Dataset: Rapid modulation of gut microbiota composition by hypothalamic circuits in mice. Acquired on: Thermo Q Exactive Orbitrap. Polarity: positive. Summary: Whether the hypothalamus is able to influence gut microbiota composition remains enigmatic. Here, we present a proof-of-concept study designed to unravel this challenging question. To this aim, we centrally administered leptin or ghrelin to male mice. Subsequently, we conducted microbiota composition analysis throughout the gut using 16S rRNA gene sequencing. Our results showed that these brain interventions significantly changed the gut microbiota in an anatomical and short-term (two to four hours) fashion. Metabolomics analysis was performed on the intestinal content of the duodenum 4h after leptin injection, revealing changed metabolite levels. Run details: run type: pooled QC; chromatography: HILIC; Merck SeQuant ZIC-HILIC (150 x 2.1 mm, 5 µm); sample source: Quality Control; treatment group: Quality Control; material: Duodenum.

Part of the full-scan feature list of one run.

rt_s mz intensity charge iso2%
908 275.9734 4.5e4 - -
908 222.1343 3.2e4 - -
908 204.1230 2.5e4 - -
908 373.3136 2.3e4 - -
911 249.0451 4.6e5 - -
911 294.1809 1.5e5 - -
911 245.0380 7.1e4 - -
911 124.0392 2.2e4 - -
915 215.1390 9.3e4 - -
915 142.0612 4.9e4 - -
915 251.0409 4.7e4 - -
915 95.0635 3.9e4 - -
915 154.0974 3.7e4 - -
915 190.1074 3.7e4 - -
915 202.1801 2.8e4 - -
915 124.0889 2.1e4 - -
918 288.2027 4.9e5 1 -
918 164.9205 1.2e5 - -
918 141.0659 1.0e5 - -
918 227.1137 9.4e4 - -
918 126.0341 9.4e4 - -
918 175.1072 8.2e4 - -
918 326.1819 8.0e4 - -
918 160.0968 7.7e4 - -
918 114.0996 7.0e4 - -
918 181.0719 6.9e4 - -
918 161.1073 6.4e4 - -
918 213.1233 5.5e4 - -
918 192.0767 5.3e4 - -
918 426.3209 5.2e4 - -
918 171.0763 5.2e4 - -
918 227.9160 4.6e4 - -
918 226.1539 4.1e4 - -
918 181.0971 3.8e4 - -
918 179.1179 3.7e4 - -
918 112.0393 3.3e4 - -
918 164.1070 3.2e4 - -
918 180.8943 2.7e4 - -
918 282.1194 2.6e4 - -
918 249.8979 2.5e4 - -
918 210.1236 2.5e4 - -
918 155.0687 2.5e4 - -
918 158.0680 2.5e4 - -
918 118.1226 2.2e4 - -
918 146.0600 2.2e4 - -
918 182.1386 2.2e4 - -
921 319.1398 3.7e5 - -
921 240.1704 1.3e5 - -
921 188.1393 5.2e4 - -
924 111.0442 2.5e5 - -
927 199.1429 1.3e5 - -
927 110.0591 1.1e5 - -
927 89.0709 9.7e4 - -
927 211.1532 5.8e4 - -
927 359.2397 4.1e4 - -
927 310.3099 2.6e4 - -
927 390.2996 2.2e4 - -
927 189.1022 2.1e4 - -
931 292.2017 6.7e5 - -
931 79.9898 5.7e5 - -
931 260.1967 4.5e5 1 -
931 114.0629 2.2e5 - -
931 83.0812 1.4e5 - -
931 81.0425 1.2e5 - -
931 138.0550 4.3e4 - -
931 172.9563 4.1e4 - -
931 154.0722 4.1e4 - -
931 227.9255 2.8e4 - -
931 244.0236 2.4e4 - -
931 92.0592 2.4e4 - -
934 317.2182 1.1e5 - -
937 83.0404 1.4e5 - -
937 190.0974 5.9e4 - -
940 151.0353 1.0e6 1 14
940 123.0402 4.1e4 - -
940 177.9961 3.0e4 - -
940 135.0029 3.0e4 - -
944 114.0622 1.8e5 - -
944 94.0451 6.2e4 - -
944 110.0083 5.2e4 - -
944 383.2034 4.1e4 - -
944 194.0594 3.3e4 - -
944 201.9757 2.9e4 - -
947 192.0617 1.5e5 - -
947 148.9934 1.4e5 - -
947 95.0633 3.2e4 - -
947 374.2393 2.3e4 - -
950 255.1450 1.7e5 - -
950 168.0254 6.7e4 - -
950 165.9254 3.6e4 - -
950 82.9449 2.4e4 - -
953 76.0394 1.2e6 1 -
956 83.0630 3.5e5 - -
956 83.0804 1.4e5 - -
956 271.1525 1.4e5 - -
956 110.0585 1.3e5 - -
956 123.9408 1.1e5 - -
956 152.0360 1.1e5 - -
956 133.0317 9.3e4 - -
956 347.2287 8.2e4 - -
956 80.9480 7.7e4 - -
956 158.9641 6.8e4 - -
956 192.9444 6.4e4 - -
956 114.0741 4.6e4 - -
956 170.0410 4.4e4 - -
956 361.2442 4.1e4 - -
956 152.0541 3.8e4 - -
956 158.0679 3.8e4 - -
956 173.0433 2.8e4 - -
956 137.1073 2.6e4 - -
956 147.0845 2.6e4 - -
956 137.0513 2.5e4 - -
956 438.3207 2.3e4 - -
956 188.1281 2.3e4 - -
960 107.9668 4.7e5 - -
960 260.1966 3.8e5 - -
960 170.0923 3.2e5 - -
960 165.0510 2.7e5 1 15
960 90.9767 1.2e5 - -
960 229.1546 8.0e4 - -
960 124.0757 7.8e4 - -
960 152.0585 5.3e4 - -
960 96.0574 4.9e4 - -
960 81.0645 4.5e4 - -
960 190.1073 3.7e4 - -
960 201.9909 2.8e4 - -
960 173.1285 2.1e4 - -
963 121.0648 3.3e5 - -
963 259.0856 2.8e5 - -
963 189.1233 1.3e5 - -
963 201.1233 1.0e5 - -
963 215.1389 1.0e5 - -
963 144.0807 9.4e4 - -
963 147.1152 6.6e4 - -
963 129.0916 6.3e4 - -
963 140.0705 5.6e4 - -
963 196.0968 4.7e4 - -
963 105.0699 4.6e4 - -
963 210.1124 4.6e4 - -
963 199.1077 4.6e4 - -
963 185.0921 4.4e4 - -
963 292.2267 4.3e4 - -
963 192.0769 3.8e4 - -
963 139.0947 3.5e4 - -
963 476.3060 3.2e4 - -
963 228.1340 2.8e4 - -
963 182.1539 2.2e4 - -
963 184.1081 2.2e4 - -
966 83.0811 1.5e5 - -
966 110.0578 1.1e5 - -
969 157.0738 1.8e5 - -
969 122.0270 2.8e4 - -
973 164.0847 1.2e6 - -
973 178.0586 7.8e5 - -
973 110.0713 5.6e5 - -
973 164.0908 3.9e5 - -
973 320.1572 1.7e5 - -
973 329.1682 1.5e5 - -
973 342.1389 1.3e5 - -
973 351.1502 1.2e5 - -
973 265.0125 1.1e5 - -
973 306.1592 7.3e4 - -
973 203.0439 7.0e4 - -
973 374.0763 6.3e4 - -
973 186.0666 5.7e4 - -
973 348.1535 4.8e4 - -
973 383.0874 4.6e4 - -
973 317.2182 4.3e4 - -
973 364.1206 3.7e4 - -
973 169.1335 2.3e4 - -
976 79.9898 7.4e5 - -
976 209.0518 3.8e5 - -
976 200.0406 1.8e5 - -
976 256.0014 5.3e4 - -
976 225.0255 4.6e4 - -
976 396.0582 4.4e4 - -
976 254.9837 4.0e4 - -
976 294.0290 3.3e4 - -
976 255.0445 3.3e4 - -
976 312.1775 2.9e4 - -
976 662.5701 2.8e4 - -
976 134.0712 2.8e4 - -
979 141.1134 6.9e5 - -
979 89.0709 1.1e5 - -
979 124.0869 1.1e5 - -
979 114.0342 7.0e4 - -
979 114.0552 6.2e4 - -
979 81.0257 4.4e4 - -
979 286.9945 4.1e4 - -
979 186.0873 2.5e4 - -
982 76.0394 1.0e6 - -
982 74.0601 8.2e5 - -
982 111.0553 8.2e5 - -
982 111.0441 2.0e5 - -
982 114.0626 2.0e5 - -
982 138.0429 4.2e4 - -
982 217.1545 4.2e4 - -
982 90.0942 3.3e4 - -
982 202.1550 3.0e4 - -
982 174.1125 2.6e4 - -
982 115.0726 2.6e4 - -
982 212.1029 2.4e4 - -
985 161.1283 7.8e4 - -
985 253.1294 3.9e4 - -
985 95.0634 3.8e4 - -
989 67.0418 4.0e5 - -
989 175.1439 3.7e5 - -
989 175.1106 1.6e5 - -
989 347.2286 8.5e4 - -
989 158.0926 6.8e4 - -
989 285.0516 6.5e4 - -
989 368.1927 4.7e4 - -
989 172.1331 3.7e4 - -
989 210.1237 3.2e4 - -
989 212.1391 3.1e4 - -
992 184.1239 1.0e6 - -
992 207.1091 8.8e5 - -
992 197.1008 6.1e5 1 -
992 359.2385 4.2e5 - -
992 184.1301 3.9e5 - -
992 369.2467 3.2e5 - -
992 349.2301 1.8e5 - -
992 381.2205 1.8e5 - -
992 138.1053 1.2e5 - -
992 130.0974 1.1e5 - -
992 187.1314 8.8e4 - -
992 275.0433 5.7e4 - -
992 213.0747 4.6e4 - -
992 140.1070 3.0e4 - -
995 83.0580 3.6e5 - -
995 489.1145 2.2e5 1 -
995 274.1870 2.2e5 - -
995 229.0909 1.2e5 - -
995 388.2542 9.8e4 - -
995 270.1044 9.1e4 - -
995 223.0829 8.4e4 - -
995 219.0827 8.0e4 - -
995 282.0782 7.0e4 - -
995 260.0962 6.9e4 - -
995 511.0962 3.9e4 - -
995 147.9837 3.0e4 - -
995 282.1192 2.5e4 - -
995 310.3099 2.2e4 - -
998 170.0923 3.3e5 - -
998 292.0864 8.6e4 - -
998 373.3137 2.3e4 - -
1001 257.1242 2.0e5 - -
1001 246.1810 8.7e4 - -
1001 117.0657 3.3e4 - -
1001 239.1487 2.8e4 - -
1004 104.0706 1.0e6 - -
1004 183.9651 4.1e4 - -
1004 228.0073 3.6e4 - -
1004 283.1033 3.0e4 - -
1004 154.0611 2.7e4 - -
1004 635.5421 2.7e4 - -
1008 227.1137 7.8e5 1 -
1008 206.0552 1.3e5 - -
1008 114.0628 1.3e5 - -
1008 192.9444 1.2e5 - -
1008 142.9386 8.3e4 - -
1008 165.9255 4.9e4 - -
1008 317.2180 4.1e4 - -
1008 121.9744 3.8e4 - -
1008 201.9908 3.6e4 - -
1008 201.9756 3.4e4 - -
1008 250.9723 3.2e4 - -
1008 164.9205 3.2e4 - -
1008 202.1550 2.5e4 - -
1008 195.9935 2.2e4 - -
1011 88.0757 8.5e5 - -
1011 141.1134 6.5e5 - -
1011 120.0948 2.8e5 - -
1011 570.3243 1.2e5 1 -
1011 242.1496 3.6e4 - -
1011 396.3102 3.3e4 - -
1011 294.2271 3.2e4 - -
1011 186.1237 3.1e4 - -
1011 299.1826 3.0e4 - -
1011 300.2892 2.6e4 - -
1011 226.1647 2.6e4 - -
1011 77.0427 2.5e4 - -
1011 636.5534 2.2e4 - -
1014 214.6469 2.1e5 - -
1014 126.1025 3.0e4 - -
1014 237.0085 2.4e4 - -
1014 134.0634 2.2e4 - -
1017 154.1236 9.9e5 - -
1017 179.1284 9.9e5 2 -
1017 136.0482 4.5e5 1 -
1017 357.2492 4.0e5 1 -
1017 146.1652 3.9e5 - -
1017 177.1089 3.3e5 - -
1017 154.1299 2.6e5 - -
1017 199.0908 2.5e5 - -
1017 169.0944 2.0e5 - -
1017 191.0766 1.6e5 - -
1017 255.0514 1.2e5 - -
1017 343.2084 7.7e4 - -
1017 247.0374 6.7e4 - -
1017 242.6417 6.5e4 - -
1017 152.0221 5.5e4 - -
1017 245.0227 4.3e4 - -
1017 272.0416 4.2e4 - -
1017 312.1775 4.1e4 - -
1017 276.0541 3.9e4 - -
1017 208.1191 3.5e4 - -
1017 269.0193 2.9e4 - -
1017 275.0758 2.9e4 - -
1017 267.0045 2.6e4 - -
1017 127.0325 2.5e4 - -
1017 145.0971 2.4e4 - -
1017 355.3395 2.3e4 - -
1017 172.0967 2.1e4 - -
1021 284.0681 5.2e4 - -
1021 277.0333 4.6e4 - -
1021 173.1284 3.9e4 - -
1021 198.0873 2.7e4 - -
1021 85.0607 2.6e4 - -
1024 369.2493 9.8e4 - -
1024 92.1102 2.8e4 - -
1024 262.0862 2.3e4 - -
1027 246.1810 2.1e5 - -
1027 185.6302 7.0e4 - -
1027 205.1546 3.8e4 - -
1030 181.1425 3.9e4 - -
1033 118.0662 7.1e5 - -
1033 135.0877 2.7e5 - -
1033 257.1241 1.2e5 - -
1033 81.0474 8.4e4 - -
1033 195.9935 2.6e4 - -
1033 208.1331 2.5e4 - -
1033 224.1279 2.4e4 - -
1033 157.0608 2.3e4 - -
1033 109.0716 2.3e4 - -
1040 133.0971 7.6e5 - -
1040 260.1967 7.1e4 - -
1040 177.0609 4.4e4 - -
1043 189.1597 5.0e5 1 -
1043 83.0801 9.4e4 - -
1050 243.0020 2.9e4 - -
1050 183.9746 2.9e4 - -
1050 105.0697 2.9e4 - -
1050 234.9563 2.8e4 - -
1050 182.1539 2.4e4 - -
1053 107.9668 9.0e5 - -
1053 130.1590 8.1e5 - -
1053 123.0553 5.6e5 - -
1053 142.9480 1.3e5 - -
1053 227.9254 5.5e4 - -
1053 114.0337 4.3e4 - -
1053 113.1073 2.7e4 - -
1053 172.1079 2.7e4 - -
1053 121.0841 2.6e4 - -
1053 282.1192 2.4e4 - -
1053 191.9280 2.3e4 - -
1053 115.0502 2.3e4 - -
1053 636.5533 2.2e4 - -
1053 251.1849 2.2e4 - -
1053 226.9512 2.2e4 - -
1053 168.1018 2.1e4 - -
1053 310.3099 2.1e4 - -
1053 168.1131 2.0e4 - -
1056 79.9898 5.5e5 - -
1056 125.1073 6.4e4 - -
1056 164.9205 4.1e4 - -
1056 164.9300 3.2e4 - -
1056 114.0742 2.6e4 - -
1059 243.1085 7.7e4 - -
1059 288.2277 6.2e4 - -
1059 227.9159 3.1e4 - -
1059 390.2996 2.7e4 - -
1059 137.1073 2.5e4 - -
1059 148.0733 2.5e4 - -
1059 168.0654 2.4e4 - -
1059 202.1801 2.4e4 - -
1059 438.3208 2.3e4 - -
1063 213.0981 1.9e5 - -
1063 270.1193 7.8e4 - -
1063 235.0800 4.0e4 - -
1063 156.1131 2.1e4 - -
1066 149.0743 4.4e4 - -
1069 183.9650 4.5e4 - -
1069 132.0032 3.7e4 - -
1069 95.0634 3.2e4 - -
1069 158.9219 2.6e4 - -
1069 226.1647 2.1e4 - -
1075 246.1558 1.7e5 - -
1082 151.6255 8.3e5 2 -
1082 158.9640 9.9e4 - -
1082 302.2435 4.1e4 - -
1082 294.2270 3.0e4 - -
1082 228.1341 2.4e4 - -
1082 123.9715 2.1e4 - -
1082 145.0971 2.1e4 - -
1085 79.9898 5.6e5 - -
1085 141.1134 5.5e5 - -
1085 276.1663 2.2e5 - -
1085 393.2967 2.8e4 - -
1085 198.0041 2.5e4 - -
